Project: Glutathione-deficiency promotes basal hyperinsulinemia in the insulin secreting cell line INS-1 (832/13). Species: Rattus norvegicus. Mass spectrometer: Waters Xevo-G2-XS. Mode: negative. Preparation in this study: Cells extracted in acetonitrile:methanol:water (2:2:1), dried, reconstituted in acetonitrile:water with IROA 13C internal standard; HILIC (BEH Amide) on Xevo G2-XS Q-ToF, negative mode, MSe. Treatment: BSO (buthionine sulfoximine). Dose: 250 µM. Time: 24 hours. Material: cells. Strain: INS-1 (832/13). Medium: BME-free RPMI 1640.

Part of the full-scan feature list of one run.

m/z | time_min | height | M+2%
539.114 | 6.48 | 5.5e3 | 19
323.107 | 6.48 | 6.5e3 | -
191.019 | 6.50 | 7.7e3 | -
243.061 | 6.50 | 8.0e4 | -
364.119 | 6.50 | 3.3e4 | -
136.963 | 6.50 | 1.9e4 | -
252.091 | 6.50 | 1.6e4 | -
562.090 | 6.50 | 1.0e4 | 13
248.973 | 6.50 | 9.7e3 | -
251.088 | 6.50 | 7.1e3 | -
335.076 | 6.51 | 1.7e4 | -
572.078 | 6.51 | 1.6e4 | 6
343.058 | 6.51 | 7.6e3 | -
299.068 | 6.51 | 7.1e3 | -
197.034 | 6.51 | 6.4e3 | -
664.115 | 6.51 | 1.3e4 | -
675.765 | 6.52 | 2.5e4 | -
433.121 | 6.52 | 5.5e3 | -
314.964 | 6.53 | 1.7e4 | 9
376.454 | 6.53 | 1.4e4 | -
406.114 | 6.53 | 1.2e4 | -
449.119 | 6.53 | 1.1e4 | 9
248.970 | 6.53 | 1.0e4 | -
435.170 | 6.53 | 9.5e3 | -
286.068 | 6.53 | 8.0e3 | -
358.088 | 6.53 | 6.3e3 | -
422.109 | 6.53 | 6.2e3 | -
214.049 | 6.53 | 3.6e4 | -
174.968 | 6.53 | 7.0e3 | -
386.968 | 6.54 | 3.8e4 | 9
290.980 | 6.54 | 1.2e4 | -
274.025 | 6.54 | 1.1e4 | -
288.035 | 6.54 | 8.5e3 | -
531.122 | 6.54 | 6.1e3 | -
429.014 | 6.54 | 5.7e3 | -
275.022 | 6.54 | 5.6e4 | -
455.097 | 6.54 | 2.1e4 | -
628.809 | 6.54 | 5.2e3 | -
71.013 | 6.54 | 5.0e3 | -
478.202 | 6.56 | 2.8e4 | 5
256.060 | 6.56 | 4.2e4 | 2
992.477 | 6.56 | 4.9e3 | -
302.099 | 6.57 | 1.8e4 | -
531.116 | 6.57 | 6.8e3 | -
273.036 | 6.59 | 1.2e4 | -
407.165 | 6.59 | 9.1e3 | -
689.815 | 6.59 | 6.1e3 | -
502.175 | 6.60 | 5.6e3 | -
374.977 | 6.61 | 8.3e3 | 51
354.993 | 6.61 | 5.3e4 | 68
225.098 | 6.62 | 2.0e4 | -
382.099 | 6.62 | 5.3e3 | -
141.016 | 6.62 | 9.6e3 | -
321.130 | 6.63 | 1.4e4 | -
462.174 | 6.63 | 9.4e3 | -
463.173 | 6.64 | 5.2e4 | 4
462.178 | 6.64 | 1.0e4 | -
254.990 | 6.65 | 1.0e4 | -
920.958 | 6.65 | 7.6e3 | -
288.087 | 6.66 | 6.6e3 | -
201.024 | 6.66 | 5.2e3 | -
78.957 | 6.67 | 7.8e3 | -
468.031 | 6.67 | 5.5e3 | -
200.056 | 6.68 | 3.2e4 | -
218.067 | 6.69 | 5.3e4 | 2
308.417 | 6.69 | 1.4e4 | -
128.034 | 6.70 | 2.6e4 | -
391.135 | 6.70 | 1.7e4 | -
639.189 | 6.70 | 7.0e3 | -
102.055 | 6.70 | 5.8e3 | -
168.027 | 6.70 | 5.0e3 | -
532.189 | 6.70 | 3.2e4 | 6
233.078 | 6.71 | 1.2e4 | -
272.079 | 6.71 | 5.5e3 | -
472.736 | 6.71 | 5.3e3 | -
879.388 | 6.72 | 2.0e4 | -
1144.234 | 6.72 | 7.6e3 | -
1145.566 | 6.72 | 7.5e3 | -
306.080 | 6.72 | 5.2e3 | -
428.214 | 6.73 | 1.3e4 | -
217.082 | 6.73 | 1.0e4 | -
225.107 | 6.73 | 9.0e3 | -
421.155 | 6.73 | 1.7e4 | -
1144.905 | 6.73 | 1.6e4 | -
1145.236 | 6.73 | 1.2e4 | -
442.150 | 6.73 | 7.6e3 | -
1145.574 | 6.73 | 6.6e3 | -
439.157 | 6.74 | 9.6e3 | -
243.099 | 6.75 | 5.4e3 | -
405.150 | 6.75 | 1.5e4 | -
248.970 | 6.76 | 9.7e3 | -
396.113 | 6.76 | 1.2e4 | -
280.101 | 6.77 | 1.3e4 | -
508.143 | 6.78 | 4.9e3 | -
255.232 | 6.78 | 7.1e3 | -
398.126 | 6.79 | 2.1e4 | -
237.870 | 6.80 | 9.4e3 | -
240.870 | 6.81 | 1.6e4 | -
225.166 | 6.81 | 6.7e3 | -
242.873 | 6.81 | 6.2e3 | -
239.870 | 6.81 | 6.2e3 | -
236.870 | 6.81 | 5.9e3 | -
175.035 | 6.81 | 1.6e4 | -
238.869 | 6.81 | 1.0e4 | -
162.893 | 6.81 | 6.8e3 | -
280.105 | 6.83 | 2.1e4 | -
391.135 | 6.83 | 8.0e3 | -
366.120 | 6.83 | 5.8e3 | -
76.968 | 6.83 | 5.6e3 | -
436.229 | 6.85 | 1.0e4 | -
94.979 | 6.86 | 1.4e4 | -
154.061 | 6.86 | 5.6e3 | -
280.101 | 6.86 | 2.0e4 | -
305.134 | 6.86 | 4.9e3 | -
558.063 | 6.87 | 1.7e4 | -
633.320 | 6.87 | 1.2e4 | -
421.075 | 6.87 | 8.9e3 | -
478.180 | 6.87 | 6.0e3 | -
186.039 | 6.88 | 7.7e3 | -
306.082 | 6.88 | 2.3e4 | -
204.050 | 6.88 | 8.1e3 | -
471.104 | 6.88 | 5.8e3 | -
448.167 | 6.89 | 7.2e3 | -
477.190 | 6.89 | 5.9e3 | -
190.071 | 6.89 | 5.6e3 | -
458.223 | 6.89 | 8.0e3 | -
508.146 | 6.89 | 6.1e3 | -
477.185 | 6.89 | 5.6e3 | -
508.140 | 6.90 | 6.5e3 | -
693.295 | 6.90 | 2.0e4 | 11
469.162 | 6.90 | 1.3e4 | -
560.253 | 6.90 | 5.1e3 | -
919.365 | 6.90 | 5.1e3 | -
237.090 | 6.91 | 3.9e4 | -
196.993 | 6.91 | 2.0e4 | -
232.922 | 6.91 | 1.5e4 | -
255.232 | 6.91 | 8.5e3 | -
560.259 | 6.91 | 5.7e3 | -
154.946 | 6.92 | 2.9e4 | -
232.925 | 6.92 | 1.5e4 | -
173.956 | 6.92 | 5.3e3 | -
172.958 | 6.92 | 5.7e4 | -
391.144 | 6.93 | 9.9e3 | -
246.071 | 6.93 | 7.2e3 | -
462.174 | 6.93 | 3.1e4 | -
429.057 | 6.93 | 1.3e4 | -
203.066 | 6.93 | 1.0e4 | -
229.082 | 6.93 | 8.1e3 | -
462.178 | 6.94 | 3.9e4 | -
171.005 | 6.95 | 1.2e4 | -
260.995 | 6.95 | 6.3e3 | -
239.017 | 6.95 | 7.7e4 | 9
239.014 | 6.96 | 7.6e4 | 9
120.011 | 6.96 | 1.4e4 | -
197.568 | 6.96 | 5.6e3 | -
219.560 | 6.97 | 5.2e4 | -
334.124 | 6.97 | 3.1e4 | -
440.345 | 6.97 | 3.8e4 | -
476.192 | 6.97 | 1.8e4 | -
396.141 | 6.97 | 1.5e4 | -
440.513 | 6.97 | 8.0e3 | -
494.028 | 6.98 | 6.6e4 | 89
492.024 | 6.98 | 5.5e4 | -
424.047 | 6.98 | 4.4e4 | -
493.028 | 6.98 | 3.1e4 | -
325.183 | 6.98 | 1.2e4 | -
570.002 | 6.98 | 5.0e3 | -
291.084 | 6.98 | 6.2e4 | -
389.049 | 6.98 | 2.4e4 | -
387.045 | 6.98 | 1.9e4 | -
522.041 | 6.98 | 1.3e4 | -
604.056 | 6.98 | 1.1e4 | -
435.122 | 6.98 | 9.2e3 | -
632.201 | 6.98 | 8.3e3 | -
191.017 | 6.98 | 6.7e3 | -
318.046 | 6.98 | 6.3e3 | -
252.914 | 6.99 | 2.5e4 | -
562.034 | 6.99 | 2.3e4 | -
156.925 | 6.99 | 2.0e4 | -
782.052 | 6.99 | 1.1e4 | 14
408.011 | 6.99 | 1.1e4 | -
426.021 | 6.99 | 6.7e3 | -
344.004 | 6.99 | 6.0e3 | -
541.590 | 6.99 | 5.2e3 | -
660.002 | 7.00 | 2.4e4 | -
540.477 | 7.00 | 2.0e4 | -
880.019 | 7.00 | 1.8e4 | 16
1081.118 | 7.00 | 1.1e4 | 12
540.588 | 7.00 | 8.8e3 | -
168.042 | 7.00 | 7.8e3 | -
662.101 | 7.00 | 7.6e3 | 8
134.046 | 7.00 | 5.3e3 | -
196.924 | 7.00 | 2.7e4 | -
236.882 | 7.00 | 2.5e4 | -
558.302 | 7.00 | 6.8e3 | -
79.956 | 7.01 | 4.7e4 | -
760.069 | 7.01 | 3.9e4 | -
216.907 | 7.01 | 2.3e4 | -
97.612 | 7.01 | 1.1e4 | -
97.958 | 7.01 | 1.1e4 | -
